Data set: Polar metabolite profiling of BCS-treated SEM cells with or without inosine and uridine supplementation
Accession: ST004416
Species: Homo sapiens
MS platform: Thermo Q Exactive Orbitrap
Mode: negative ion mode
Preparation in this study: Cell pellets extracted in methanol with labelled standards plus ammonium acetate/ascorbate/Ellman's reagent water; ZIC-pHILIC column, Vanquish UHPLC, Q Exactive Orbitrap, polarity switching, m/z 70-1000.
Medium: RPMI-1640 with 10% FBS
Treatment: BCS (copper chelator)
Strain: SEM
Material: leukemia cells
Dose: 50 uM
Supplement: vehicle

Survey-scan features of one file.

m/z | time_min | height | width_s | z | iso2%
101.025 | 9.33 | 8.8e6 | 22 | 1 | -
390.036 | 9.33 | 6.9e6 | 24 | - | -
135.031 | 9.37 | 7.3e6 | 7 | - | -
105.020 | 9.37 | 2.4e6 | 7 | - | -
130.024 | 9.38 | 5.0e6 | 21 | - | -
277.943 | 9.40 | 8.9e6 | 17 | 1 | 2
145.016 | 9.40 | 7.2e6 | 36 | - | -
75.009 | 9.42 | 1.2e7 | 12 | 1 | -
71.014 | 9.42 | 2.1e6 | 9 | - | -
207.015 | 9.46 | 2.1e7 | 16 | - | -
163.026 | 9.46 | 2.0e7 | 16 | 1 | 2
407.027 | 9.48 | 1.4e7 | 22 | 1 | -
425.038 | 9.50 | 1.5e7 | 22 | 1 | -
406.031 | 9.50 | 3.7e6 | 21 | - | -
424.041 | 9.52 | 4.0e6 | 21 | - | -
127.005 | 9.56 | 2.6e6 | 21 | - | -
96.970 | 9.56 | 1.7e6 | 8 | - | -
105.020 | 9.62 | 3.3e6 | 7 | - | -
94.981 | 9.66 | 3.3e6 | 3 | - | -
96.970 | 9.66 | 2.5e6 | 6 | - | -
99.009 | 9.67 | 3.1e6 | 6 | - | -
105.020 | 9.73 | 9.1e6 | 17 | 1 | -
257.981 | 9.73 | 9.0e6 | 7 | 1 | 9
96.970 | 9.73 | 2.8e6 | 24 | - | -
363.038 | 9.73 | 2.1e6 | 22 | - | -
395.027 | 9.75 | 5.5e6 | 15 | 1 | 3
377.017 | 9.75 | 5.2e6 | 15 | 1 | 2
333.027 | 9.75 | 4.1e6 | 12 | 1 | 3
99.009 | 9.75 | 2.6e6 | 5 | - | -
351.038 | 9.77 | 4.6e6 | 12 | 1 | 2
94.981 | 9.77 | 3.6e6 | 19 | - | -
275.021 | 9.77 | 1.7e6 | 10 | 1 | -
133.016 | 9.79 | 4.5e7 | 14 | 1 | 1
145.016 | 9.79 | 3.1e6 | 10 | - | -
361.022 | 9.79 | 2.5e6 | 13 | 1 | -
319.011 | 9.81 | 3.5e6 | 12 | 1 | 3
177.005 | 9.81 | 1.8e6 | 16 | 1 | -
179.057 | 9.83 | 1.9e7 | 16 | 1 | -
349.022 | 9.83 | 5.6e6 | 17 | 1 | -
168.992 | 9.83 | 2.3e6 | 12 | - | -
99.009 | 9.83 | 2.2e6 | 10 | - | -
363.002 | 9.83 | 1.8e6 | 13 | 1 | -
127.005 | 9.87 | 2.2e6 | 6 | - | -
393.012 | 9.91 | 8.8e6 | 16 | 1 | 3
111.010 | 9.91 | 4.3e6 | 12 | - | -
392.016 | 9.91 | 2.2e6 | 17 | - | -
170.995 | 9.95 | 2.2e6 | 12 | 1 | -
145.015 | 9.97 | 1.9e6 | 38 | - | -
111.010 | 9.99 | 3.7e6 | 26 | - | -
99.009 | 10.00 | 1.9e6 | 27 | - | -
117.021 | 10.06 | 1.9e6 | 14 | - | -
89.024 | 10.06 | 1.7e6 | 15 | - | -
207.015 | 10.08 | 1.0e8 | 20 | 1 | 2
437.018 | 10.08 | 3.4e6 | 21 | 1 | 5
135.031 | 10.10 | 4.1e8 | 22 | 1 | 1
136.034 | 10.10 | 1.9e7 | 22 | - | -
75.009 | 10.10 | 3.5e6 | 23 | - | -
94.981 | 10.10 | 3.5e6 | 22 | - | -
415.037 | 10.12 | 3.5e6 | 19 | 1 | -
565.048 | 10.12 | 3.3e6 | 15 | 1 | -
423.022 | 10.14 | 2.3e8 | 35 | 1 | 3
422.026 | 10.14 | 5.6e7 | 35 | - | -
135.026 | 10.14 | 3.5e6 | 16 | - | -
456.993 | 10.14 | 2.9e6 | 24 | 1 | -
135.035 | 10.18 | 2.4e6 | 21 | - | -
735.981 | 10.18 | 2.2e6 | 19 | 1 | 19
117.021 | 10.20 | 1.8e6 | 6 | - | -
505.988 | 10.24 | 1.6e7 | 20 | 1 | 3
527.957 | 10.24 | 4.1e6 | 19 | 1 | -
132.032 | 10.28 | 1.0e7 | 5 | - | -
380.064 | 10.28 | 2.6e6 | 16 | - | -
263.475 | 10.31 | 3.8e6 | 19 | 2 | -
135.026 | 10.31 | 2.0e6 | 21 | - | -
132.032 | 10.37 | 2.3e7 | 10 | 1 | 1
175.037 | 10.37 | 2.0e7 | 13 | 1 | -
379.032 | 10.37 | 1.4e7 | 24 | 1 | 3
363.038 | 10.37 | 8.8e6 | 21 | 1 | 3
378.036 | 10.37 | 3.5e6 | 26 | - | -
362.041 | 10.37 | 2.3e6 | 21 | - | -
94.981 | 10.39 | 3.6e6 | 23 | - | -
119.000 | 10.55 | 5.3e6 | 6 | - | -
119.000 | 10.64 | 6.4e6 | 8 | 1 | 1
335.006 | 10.64 | 5.9e6 | 15 | 1 | 3
257.981 | 10.76 | 5.1e6 | 5 | 1 | 16
306.985 | 10.76 | 4.5e6 | 5 | 1 | 8
335.043 | 10.82 | 4.6e6 | 20 | 1 | -
119.000 | 10.84 | 2.0e6 | 13 | - | -
425.038 | 10.88 | 1.1e7 | 13 | 1 | 3
424.041 | 10.90 | 3.0e6 | 13 | - | -
267.036 | 10.90 | 2.6e6 | 18 | 1 | -
165.042 | 10.92 | 1.4e7 | 19 | 1 | 1
427.054 | 10.92 | 2.1e6 | 13 | 1 | 4
209.031 | 10.94 | 8.3e6 | 19 | 1 | 2
88.988 | 11.00 | 4.2e7 | 4 | - | -
304.996 | 11.00 | 7.2e6 | 13 | 1 | 2
307.011 | 11.02 | 5.4e6 | 15 | 1 | 3
303.999 | 11.02 | 1.7e6 | 13 | - | -
88.988 | 11.06 | 4.9e7 | 9 | 1 | 1
220.940 | 11.06 | 7.2e6 | 14 | 1 | 4
298.917 | 11.06 | 2.4e6 | 12 | - | -
